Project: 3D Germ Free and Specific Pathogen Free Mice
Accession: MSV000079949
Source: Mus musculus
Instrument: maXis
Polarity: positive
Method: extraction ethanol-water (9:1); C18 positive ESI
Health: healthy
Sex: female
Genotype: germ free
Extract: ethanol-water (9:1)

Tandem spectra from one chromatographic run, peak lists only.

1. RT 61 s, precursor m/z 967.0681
256.8166 9
306.7702 12
335.2589 11
359.2890 13
398.8362 10
431.3798 12
488.1781 15
504.9210 9
597.7103 11
611.6312 10
658.7305 10
660.5531 9
704.6766 15
704.8508 14
749.9871 9
784.6193 9
818.6562 15
873.8439 10
881.8301 9
922.0070 100
922.1577 26
923.0049 26
923.1876 9
924.0044 13
924.2025 12
924.8190 10
925.0125 9
944.6737 9

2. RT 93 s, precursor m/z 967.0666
112.8963 10
144.0577 13
617.6087 15
631.7480 9
632.7659 8
635.0850 7
644.0179 10
653.7501 12
690.6631 10
716.7056 12
721.1240 6
721.6205 8
739.7550 10
742.5962 9
760.9030 6
810.6958 6
857.7415 8
917.4644 6
920.0975 7
920.7307 6
921.0729 11
921.5452 8
922.0084 100
922.6498 12
923.0138 35
923.6342 7
923.9999 7
924.0449 10

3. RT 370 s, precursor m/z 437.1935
79.0541 5
98.9733 6
119.0936 6
143.0337 6
157.0972 5
161.0937 5
185.0734 5
196.9233 5
209.0230 5
222.0577 5
231.9070 5
235.0598 5
256.9123 5
264.2659 6
265.2663 5
276.9071 5
301.9673 5
303.1208 15
316.9182 5
317.1499 5
321.1183 5
331.2094 5
342.0189 6
357.1559 6
392.0690 5
392.2461 5
407.1979 6
437.1917 100

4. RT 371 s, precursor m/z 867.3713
162.9179 5
203.0569 4
227.1249 4
261.1288 5
271.8267 4
316.1331 4
326.0205 4
373.2386 4
386.1599 4
394.3157 4
396.1850 4
416.2839 6
439.2001 4
451.6529 5
452.4432 4
453.1658 100
453.2431 5
453.6744 4
453.7210 4
454.0132 4
454.1674 29
455.1686 11
481.9615 4
506.7855 5
515.2648 5
551.1264 4
567.1543 4
568.1489 4

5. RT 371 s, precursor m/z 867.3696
104.1045 4
135.0025 3
163.9928 3
184.0768 3
328.8006 4
356.6637 4
359.2135 3
404.9210 4
423.3009 3
429.1818 4
437.1946 11
449.3236 3
450.7954 3
451.8004 3
452.2230 5
453.1661 100
454.1688 39
454.2568 3
455.1671 19
471.7734 4
473.1387 3
490.2883 4
520.0223 3
522.1867 3
580.9799 3
667.1545 3
711.3461 3
750.3188 4

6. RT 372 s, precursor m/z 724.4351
159.0815 11
223.1015 12
240.2722 9
257.9135 10
260.0696 11
288.1698 11
292.8861 11
307.1845 8
311.2252 9
312.1411 9
314.3083 10
357.1631 9
383.1810 10
393.0297 9
398.7249 12
437.1933 100
438.1952 27
438.2436 11
439.2120 16
453.1789 9
486.7208 9
503.1268 12
567.1918 9
577.7216 9
604.1617 9
626.2242 9
638.8425 10
646.8965 9

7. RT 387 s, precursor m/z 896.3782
149.0944 4
178.1143 5
361.2620 5
387.2032 5
425.9961 5
435.0742 5
438.7472 7
449.2266 5
461.1990 5
477.3985 5
516.3027 5
517.3149 5
527.2064 5
595.0885 5
613.6037 6
614.1307 5
614.1791 12
614.3080 5
614.5199 5
615.6488 5
616.1749 100
617.1791 33
618.1830 7
619.1556 5
620.6751 6
635.4354 5
656.1612 6
793.6146 5

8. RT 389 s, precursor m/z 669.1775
213.1090 7
289.1389 9
311.1233 7
321.2034 9
337.2086 7
343.1185 8
343.1848 7
351.0322 9
368.2167 8
433.2185 11
482.5327 8
486.2163 9
487.2338 10
497.1163 9
498.1407 9
527.0764 8
531.2466 9
557.1479 9
557.1807 8
579.1363 10
594.1740 10
610.2057 9
610.6870 7
613.9531 8
614.1861 25
616.1778 100
617.1799 34
656.1771 13

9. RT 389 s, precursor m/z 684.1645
185.1192 17
269.2109 14
270.0074 14
273.1488 14
430.0305 19
439.1262 16
498.1439 15
519.1425 18
521.1406 87
522.1407 67
541.3003 15
550.1838 20
551.1801 15
579.1523 20
593.1650 26
594.1664 76
595.1663 30
613.1878 27
616.1865 14
620.1503 14
638.1558 23
639.1673 17
654.1725 15
656.1670 100
657.1738 68
657.2442 16
658.1750 26
658.2914 18

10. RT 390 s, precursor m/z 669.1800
119.0827 11
184.0698 8
221.1461 8
286.8653 8
305.8864 10
307.2298 7
311.1200 8
345.1689 8
352.2550 8
358.1593 8
367.1687 7
390.9176 8
406.4384 9
488.2833 8
521.1288 10
594.1649 12
614.1715 26
615.2150 8
615.4566 7
616.1758 100
616.2609 17
617.1744 36
618.1808 15
632.1944 9
654.2037 8
656.1664 10
656.2275 11
667.2861 13

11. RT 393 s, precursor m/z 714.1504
105.0661 10
115.0865 13
195.0781 10
320.0753 11
325.1738 9
358.1519 9
379.3153 10
434.2040 9
463.2035 8
501.0735 9
509.2045 9
522.2504 9
559.2288 10
579.0554 9
588.2759 11
598.2108 9
614.1851 10
615.9401 9
616.1799 100
616.3743 8
616.6211 11
617.1757 26
618.6465 9
620.1901 9
652.2059 10
694.1204 8
694.1571 11
697.3293 9

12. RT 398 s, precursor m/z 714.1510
184.0747 12
201.1239 17
213.0889 11
253.1062 14
265.1528 13
284.1482 12
284.8288 14
302.8313 15
308.9186 12
350.2545 14
359.2173 12
364.8983 11
468.9583 18
526.1644 13
532.5399 13
537.1185 12
541.2681 12
557.1718 12
563.0901 13
592.3183 14
614.1906 19
616.1733 100
616.2300 13
616.2740 14
617.1821 44
617.2643 13
618.2341 13
690.1304 12

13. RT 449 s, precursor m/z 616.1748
87.0477 10
137.0660 11
161.1391 10
188.0681 10
221.0103 10
261.0452 10
265.1723 10
301.1420 17
317.2144 11
335.1280 23
335.1778 12
335.2141 22
335.2534 18
336.1349 19
336.2460 12
337.1057 16
337.1854 10
337.1944 10
343.1962 12
351.1406 10
415.2278 10
484.2815 10
547.3501 14
557.1599 36
558.1663 16
582.8886 11
614.1837 11
616.1768 100

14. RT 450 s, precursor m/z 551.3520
109.0996 12
139.0300 11
142.9448 11
155.0706 11
164.9295 10
184.0740 11
229.0911 10
249.1778 20
250.1892 12
263.1077 12
277.2185 16
279.1840 12
285.0099 12
292.2400 11
301.1404 13
303.0975 11
331.2019 10
336.1255 9
356.1157 10
367.3108 20
367.3441 13
380.3166 14
399.2529 10
411.3139 10
465.2849 11
488.2876 10
508.1508 10
551.3524 100

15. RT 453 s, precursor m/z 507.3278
95.0867 12
142.0581 13
150.0595 12
155.0062 12
164.0410 11
183.1689 11
192.0993 11
201.1125 11
211.0681 12
211.1259 11
214.0968 11
215.1189 12
223.1340 13
232.0975 13
243.1090 13
265.2206 14
273.2177 11
288.2269 11
296.8008 11
301.1315 11
345.2352 12
358.7989 12
370.9566 11
410.4233 13
432.2632 14
435.2274 11
472.3043 13
507.3299 100

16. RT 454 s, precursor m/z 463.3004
98.9831 10
104.8848 13
105.0701 14
108.0164 9
135.1157 12
138.1011 15
151.1133 10
155.0112 10
164.9385 10
168.1347 13
170.0863 13
183.0560 11
215.0985 16
220.1068 13
239.0873 11
289.1051 13
289.2674 16
313.2128 9
317.2010 12
329.2115 10
337.2747 9
338.1584 11
343.1112 12
369.1977 11
397.9233 10
408.3199 9
429.3134 10
463.3015 100

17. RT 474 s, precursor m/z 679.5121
80.0220 4
90.9594 4
112.1121 4
149.0242 4
164.9514 4
184.0720 8
243.8103 5
258.1947 5
292.2267 5
295.1563 5
304.2548 4
304.2771 4
349.1758 4
349.2684 7
350.0539 5
350.2679 14
350.3254 5
351.2501 100
351.7593 4
352.2532 46
353.1588 6
353.2533 5
353.2700 4
353.2850 4
357.8286 4
382.2053 5
489.2725 5
544.4084 4

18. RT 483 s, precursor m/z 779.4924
104.1086 9
142.9449 16
146.0880 10
208.0613 11
251.0800 10
284.2689 9
287.0945 9
295.1460 9
310.2407 10
327.2994 9
333.2419 9
355.2237 10
356.1384 10
365.2037 11
377.3049 13
393.2505 9
400.1235 9
401.2557 12
420.8712 10
423.2274 10
425.2127 100
426.2199 11
429.2520 11
483.2365 9
485.1435 12
520.2038 10
685.4751 10
692.2104 11

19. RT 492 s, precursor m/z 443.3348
104.9888 9
115.0504 8
164.9274 9
165.0894 11
171.9921 11
173.1332 11
176.9941 7
185.1519 10
191.0761 8
209.1323 7
237.1736 8
247.2053 8
257.0876 9
258.0415 9
273.1068 10
276.1232 8
309.2473 11
316.1508 8
323.2414 12
335.2045 9
347.2517 8
375.2885 7
381.2733 7
400.8040 16
440.3939 9
441.2453 10
441.7298 8
443.3327 100

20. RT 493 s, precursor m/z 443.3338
135.1204 11
137.0962 10
137.1311 10
158.1228 13
159.0841 9
164.9322 19
165.1352 11
173.0442 11
177.0574 9
181.0846 11
184.0714 9
191.0292 9
229.1905 12
273.0273 10
295.1562 10
301.1421 14
310.3176 9
311.1937 11
321.2250 8
334.2768 13
334.9532 8
339.2854 9
340.3150 8
343.3029 11
348.1039 9
395.1883 11
414.2704 9
443.3327 100

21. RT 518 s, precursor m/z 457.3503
82.9448 10
112.9914 13
115.0738 9
142.9457 9
164.9539 8
165.0918 11
174.0629 10
177.0999 11
182.1482 12
201.1550 7
215.1396 14
225.1550 9
272.1611 12
283.2811 7
287.0642 10
291.2658 16
303.1636 7
315.2642 12
328.2172 9
336.2898 9
371.2635 12
394.9712 10
399.2850 9
410.2869 9
427.1378 10
430.2122 14
455.2550 8
457.3487 100

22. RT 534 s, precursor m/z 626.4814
125.0805 15
133.0867 20
142.9411 12
150.0647 13
158.9664 14
162.8520 15
175.1531 13
223.0631 14
230.1306 14
266.0991 14
282.7796 16
283.2637 100
283.3097 16
284.2643 19
286.2869 12
308.1717 12
311.2957 14
320.2641 14
339.2784 13
346.2091 13
346.2856 13
365.2215 15
394.1501 16
405.3056 14
413.3690 13
425.2012 14
514.8951 13
548.1487 14

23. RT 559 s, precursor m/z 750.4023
108.0848 11
169.0409 10
184.0799 24
217.0098 10
234.0341 10
235.0966 10
265.8463 10
268.3022 10
287.1149 10
320.2002 12
329.1544 10
353.2486 13
356.8218 9
370.2801 10
391.0117 11
394.4383 10
395.2678 12
401.0907 11
419.2989 10
454.3397 11
474.8488 10
537.3950 34
537.4463 14
538.3898 17
709.3813 100
710.3801 51
711.3792 39
712.3803 19

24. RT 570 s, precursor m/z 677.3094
151.1133 10
160.0432 8
162.0309 9
165.0534 9
184.0762 36
207.1074 9
209.0831 9
209.1176 8
216.1289 12
311.2987 11
321.1429 11
329.9586 8
336.0817 9
345.1578 8
350.2655 9
386.1712 8
495.2700 9
524.1325 11
531.4346 8
537.3931 100
537.4822 8
538.2751 9
538.3920 32
539.3890 16
540.4172 8
630.3146 10
633.4626 8
661.6668 8

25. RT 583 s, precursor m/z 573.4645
87.0478 12
89.0322 8
133.0856 13
134.0896 9
138.0709 9
143.0147 22
145.0090 10
153.1264 7
184.0716 7
219.1115 9
259.2019 9
287.1486 13
293.2142 8
314.1783 8
391.1723 8
411.6936 8
422.2469 9
435.4273 8
446.9382 10
458.8207 9
461.3325 7
469.3463 8
488.2444 10
527.3466 8
527.4151 12
533.2471 9
552.4154 7
571.4189 100

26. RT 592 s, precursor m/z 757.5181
101.0624 11
116.0822 11
117.0899 16
133.0876 12
151.1108 13
157.1070 16
175.1343 18
184.0724 100
186.1178 20
215.1392 10
233.1754 11
281.1335 13
284.9089 12
286.1316 11
302.7375 12
331.2125 14
348.2976 14
384.7425 12
389.2458 11
427.9921 11
447.3449 16
533.2550 12
537.3864 15
556.3550 12
583.4590 11
742.5357 14
755.3819 11
755.5110 11

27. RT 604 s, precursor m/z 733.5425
85.0765 15
87.0496 8
107.9711 13
163.1819 9
170.9718 8
181.0982 10
184.0732 100
185.1303 11
222.1437 10
302.2092 8
307.1884 9
327.1774 10
330.8877 9
333.2748 11
336.8735 9
345.2691 10
364.2686 10
371.8346 9
376.9848 9
377.7687 10
382.2987 8
388.1548 9
433.3310 9
438.3107 9
445.0827 9
454.7634 9
670.4557 10
733.5433 64

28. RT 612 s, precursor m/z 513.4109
69.0447 10
124.0886 11
137.1357 9
139.0723 8
166.0560 9
183.0614 11
184.8921 10
218.9670 8
235.1724 11
238.1202 8
256.2667 10
268.8530 11
277.2576 9
285.0065 10
293.2808 10
335.1569 9
343.2181 9
363.3582 8
391.4156 10
397.8165 8
408.7661 8
428.8030 8
439.3595 10
470.3971 10
473.3463 9
510.3759 9
511.4344 10
513.4103 100

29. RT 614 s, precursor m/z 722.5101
97.0663 16
112.1351 15
124.0886 12
184.0729 13
200.8646 15
211.0914 13
217.0798 12
261.0740 13
261.8293 15
284.8354 14
295.1425 12
311.1095 12
311.2848 12
372.1715 15
379.1991 13
393.2583 12
407.0197 14
411.8020 14
470.3497 13
490.0243 12
533.3795 14
583.4260 12
584.3914 13
649.3949 15
664.4590 18
685.4344 100
686.4377 13
703.3683 14

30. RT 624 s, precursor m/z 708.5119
184.0730 6
237.1127 4
439.2047 5
495.2647 42
496.2712 14
497.2720 5
520.8399 3
522.9379 4
542.1115 4
551.3304 87
552.3315 41
553.3370 7
588.8513 4
607.3916 100
608.3975 44
608.5049 3
609.4017 6
610.3969 7
645.4530 4
663.0398 4
663.4525 96
663.5573 5
664.4576 60
664.5208 4
665.4628 8
666.4547 5
687.4836 4
688.4692 4
